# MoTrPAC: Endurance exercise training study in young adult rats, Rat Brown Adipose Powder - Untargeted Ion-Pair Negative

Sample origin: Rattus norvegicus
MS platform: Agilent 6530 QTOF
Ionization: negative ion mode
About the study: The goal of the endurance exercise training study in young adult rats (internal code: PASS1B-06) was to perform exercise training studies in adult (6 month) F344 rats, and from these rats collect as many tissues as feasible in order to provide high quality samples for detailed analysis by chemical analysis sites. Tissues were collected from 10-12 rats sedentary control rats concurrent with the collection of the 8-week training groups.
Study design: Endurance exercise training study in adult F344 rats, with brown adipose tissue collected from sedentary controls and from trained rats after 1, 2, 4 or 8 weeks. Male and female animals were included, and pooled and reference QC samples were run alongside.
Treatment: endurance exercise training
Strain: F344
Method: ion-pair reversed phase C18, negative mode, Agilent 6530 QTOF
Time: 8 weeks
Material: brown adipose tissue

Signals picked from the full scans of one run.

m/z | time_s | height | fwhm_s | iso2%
446.173 | 142 | 2.3e3 | 6 | -
276.025 | 142 | 2.2e3 | 7 | -
696.204 | 142 | 2.1e3 | 4 | -
693.183 | 142 | 2.1e3 | 17 | -
764.260 | 142 | 2.0e3 | 5 | -
385.141 | 142 | 1.9e3 | 8 | -
442.263 | 143 | 7.5e3 | 6 | -
388.052 | 143 | 7.3e3 | 13 | 53
600.249 | 143 | 6.9e3 | 8 | -
512.227 | 143 | 6.8e3 | 6 | -
524.266 | 143 | 6.8e3 | 6 | -
423.084 | 143 | 6.5e3 | 8 | -
215.065 | 143 | 6.3e3 | 7 | -
380.176 | 143 | 6.1e3 | 7 | -
594.230 | 143 | 5.9e3 | 8 | -
430.223 | 143 | 5.8e3 | 7 | -
536.219 | 143 | 5.6e3 | 7 | -
589.320 | 143 | 5.5e3 | 6 | -
383.143 | 143 | 5.3e3 | 8 | -
547.148 | 143 | 5.2e3 | 9 | -
676.233 | 143 | 5.1e3 | 8 | -
377.122 | 143 | 4.9e3 | 9 | -
671.324 | 143 | 4.6e3 | 6 | -
606.270 | 143 | 4.5e3 | 7 | -
595.339 | 143 | 4.5e3 | 5 | -
611.178 | 143 | 4.2e3 | 20 | -
270.005 | 143 | 4.2e3 | 8 | -
295.204 | 143 | 4.1e3 | 5 | -
476.076 | 143 | 4.0e3 | 22 | -
454.216 | 143 | 3.9e3 | 5 | -
677.343 | 143 | 3.9e3 | 6 | -
417.065 | 143 | 3.6e3 | 11 | -
517.138 | 143 | 3.4e3 | 9 | -
700.225 | 143 | 3.4e3 | 8 | -
535.197 | 143 | 3.1e3 | 12 | -
753.326 | 143 | 3.1e3 | 6 | -
607.291 | 143 | 3.1e3 | 4 | -
582.179 | 143 | 3.1e3 | 5 | -
681.145 | 143 | 2.9e3 | 10 | -
570.144 | 143 | 2.9e3 | 6 | -
131.916 | 143 | 2.8e3 | 13 | -
221.085 | 143 | 2.8e3 | 7 | -
549.147 | 143 | 2.8e3 | 9 | -
758.238 | 143 | 2.8e3 | 7 | -
689.295 | 143 | 2.7e3 | 4 | -
665.304 | 143 | 2.7e3 | 4 | -
781.120 | 143 | 2.7e3 | 11 | 57
308.046 | 143 | 2.7e3 | 22 | -
599.142 | 143 | 2.6e3 | 9 | -
601.357 | 143 | 2.5e3 | 4 | -
683.272 | 143 | 2.5e3 | 5 | -
131.945 | 143 | 2.5e3 | 23 | -
583.299 | 143 | 2.4e3 | 5 | -
614.200 | 143 | 2.4e3 | 4 | -
770.191 | 143 | 2.3e3 | 4 | -
771.299 | 143 | 2.3e3 | 5 | -
600.149 | 143 | 2.2e3 | 6 | -
717.084 | 143 | 2.2e3 | 6 | -
606.175 | 143 | 2.2e3 | 4 | -
765.279 | 143 | 2.2e3 | 4 | -
747.307 | 143 | 2.1e3 | 4 | -
471.166 | 143 | 2.1e3 | 5 | -
441.058 | 143 | 2.0e3 | 5 | -
402.158 | 143 | 2.0e3 | 7 | -
658.164 | 143 | 2.0e3 | 7 | -
863.129 | 143 | 1.9e3 | 6 | -
688.276 | 143 | 1.9e3 | 6 | -
435.037 | 143 | 1.9e3 | 5 | -
541.129 | 144 | 7.0e3 | 9 | -
306.051 | 144 | 6.4e3 | 12 | -
136.108 | 144 | 6.2e3 | 9 | -
623.132 | 144 | 6.1e3 | 10 | 48
465.145 | 144 | 6.0e3 | 8 | 44
132.924 | 144 | 5.8e3 | 16 | -
396.139 | 144 | 4.6e3 | 9 | -
617.112 | 144 | 4.5e3 | 11 | -
694.207 | 144 | 4.2e3 | 8 | -
312.070 | 144 | 3.9e3 | 11 | -
100.934 | 144 | 3.7e3 | 13 | -
530.196 | 144 | 3.6e3 | 6 | -
429.102 | 144 | 3.4e3 | 8 | -
699.116 | 144 | 3.4e3 | 11 | -
517.041 | 144 | 3.1e3 | 11 | -
538.216 | 144 | 2.8e3 | 6 | -
588.111 | 144 | 2.7e3 | 6 | -
711.156 | 144 | 2.5e3 | 8 | -
624.241 | 144 | 2.4e3 | 6 | -
588.206 | 144 | 2.4e3 | 6 | -
448.282 | 144 | 2.4e3 | 7 | -
542.238 | 144 | 2.3e3 | 5 | -
707.133 | 144 | 2.2e3 | 7 | -
620.220 | 144 | 2.2e3 | 6 | -
670.213 | 144 | 2.1e3 | 6 | -
777.318 | 144 | 2.0e3 | 4 | -
852.193 | 144 | 1.9e3 | 5 | -
530.284 | 144 | 1.9e3 | 4 | -
418.085 | 144 | 1.9e3 | 8 | -
396.068 | 144 | 1.9e3 | 9 | -
759.348 | 144 | 1.9e3 | 5 | -
453.193 | 145 | 6.3e3 | 9 | -
